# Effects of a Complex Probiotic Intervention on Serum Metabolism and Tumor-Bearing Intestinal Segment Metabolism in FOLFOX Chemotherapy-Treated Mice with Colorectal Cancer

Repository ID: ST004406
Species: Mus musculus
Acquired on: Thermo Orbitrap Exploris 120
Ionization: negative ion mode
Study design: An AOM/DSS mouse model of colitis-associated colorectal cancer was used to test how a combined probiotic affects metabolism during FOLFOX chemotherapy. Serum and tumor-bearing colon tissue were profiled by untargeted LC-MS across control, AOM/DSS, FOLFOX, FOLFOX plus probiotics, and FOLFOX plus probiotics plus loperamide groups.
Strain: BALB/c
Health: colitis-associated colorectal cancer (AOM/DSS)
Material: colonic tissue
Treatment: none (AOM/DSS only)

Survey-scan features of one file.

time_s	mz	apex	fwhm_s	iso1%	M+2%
58	118.022	8.5e4	6	-	-
59	144.030	8.9e5	13	-	-
59	181.050	2.6e5	5	-	-
59	901.544	1.8e5	28	-	-
59	219.977	1.4e5	15	-	-
59	199.022	8.8e4	7	-	-
59	288.928	8.2e4	12	-	-
60	432.222	4.9e5	17	26	-
60	350.058	1.4e5	15	-	-
60	223.020	1.2e5	17	-	-
60	565.300	1.1e5	5	-	-
60	101.980	1.1e5	13	-	-
60	127.014	1.0e5	12	-	-
60	227.092	9.1e4	13	-	-
60	112.040	7.8e4	3	-	-
60	202.071	8.2e5	4	-	-
60	113.024	4.7e5	11	-	-
60	265.067	4.2e5	4	-	-
60	159.965	1.8e5	15	-	-
60	262.092	1.7e5	3	-	-
60	179.038	1.4e5	21	-	-
60	582.328	1.2e5	4	-	-
60	392.032	1.1e5	16	-	-
60	105.019	8.5e4	10	-	-
61	217.002	9.5e5	19	-	-
61	143.991	5.6e5	17	-	-
61	569.331	3.4e5	6	36	-
61	473.287	3.1e5	6	36	-
61	172.957	2.9e5	18	-	-
61	198.088	2.2e5	3	-	-
61	489.259	1.9e5	6	-	-
61	243.898	1.8e5	7	-	-
61	492.235	1.6e5	5	-	-
61	203.022	1.5e5	19	-	-
61	236.991	1.2e5	15	-	-
61	145.050	9.1e4	3	-	-
61	234.975	8.3e4	7	-	-
61	339.198	8.0e4	5	-	-
62	487.271	6.0e5	7	33	-
62	394.243	1.9e5	9	-	-
62	451.304	1.7e5	7	-	-
62	465.245	1.2e5	4	-	-
62	115.998	8.3e4	5	-	-
62	201.025	9.3e5	23	-	-
62	743.525	2.4e5	4	-	-
62	235.973	2.1e5	17	-	-
62	161.913	1.7e5	16	-	-
62	898.539	1.4e5	17	-	-
62	856.501	9.2e4	6	-	-
63	366.132	8.6e5	5	15	-
63	247.058	1.9e5	3	-	-
63	121.065	1.9e5	3	-	-
63	97.004	1.3e5	25	-	-
63	541.336	1.2e5	5	-	-
63	187.037	1.2e5	3	-	-
63	203.011	1.1e5	3	-	-
63	332.251	1.0e5	9	-	-
63	122.024	8.8e4	6	-	-
63	451.245	8.8e4	8	-	-
64	162.939	5.8e5	13	-	-
64	131.034	3.0e5	12	-	-
64	447.241	1.2e5	6	-	-
64	149.045	1.2e6	5	-	-
64	209.066	4.3e5	5	-	-
64	238.048	1.8e5	5	-	-
64	449.242	1.4e5	3	-	-
64	207.952	1.3e5	13	-	-
64	465.216	1.3e5	3	-	-
64	835.520	1.3e5	10	-	-
65	303.137	1.1e6	5	15	-
65	224.067	6.4e5	6	-	-
65	116.972	6.0e5	4	-	-
65	135.920	5.3e5	4	-	-
65	331.248	5.3e5	13	-	-
65	184.986	5.1e5	5	-	-
65	339.114	4.6e5	4	-	-
65	138.970	2.8e5	38	-	-
65	243.008	2.8e5	7	-	-
65	137.917	2.3e5	3	-	-
65	392.228	2.2e5	9	-	-
65	197.042	1.9e5	3	-	-
65	132.946	1.8e5	3	-	-
65	118.969	1.8e5	4	-	-
65	186.983	1.7e5	3	-	-
65	212.040	1.5e5	9	-	-
65	180.077	1.2e5	5	-	-
65	193.025	1.1e5	21	-	-
65	373.971	1.1e5	3	-	-
65	126.987	1.0e5	4	-	-
65	245.092	9.4e4	6	-	-
65	833.508	9.1e4	13	-	-
66	329.232	1.1e6	7	22	-
66	241.011	9.0e5	7	-	-
66	134.047	6.9e5	4	-	-
66	209.948	6.4e5	4	-	-
66	121.944	5.7e5	4	-	-
66	454.279	5.0e5	9	28	-
66	340.079	4.9e5	5	-	-
66	446.238	4.9e5	8	-	-
66	367.224	2.9e5	4	-	-
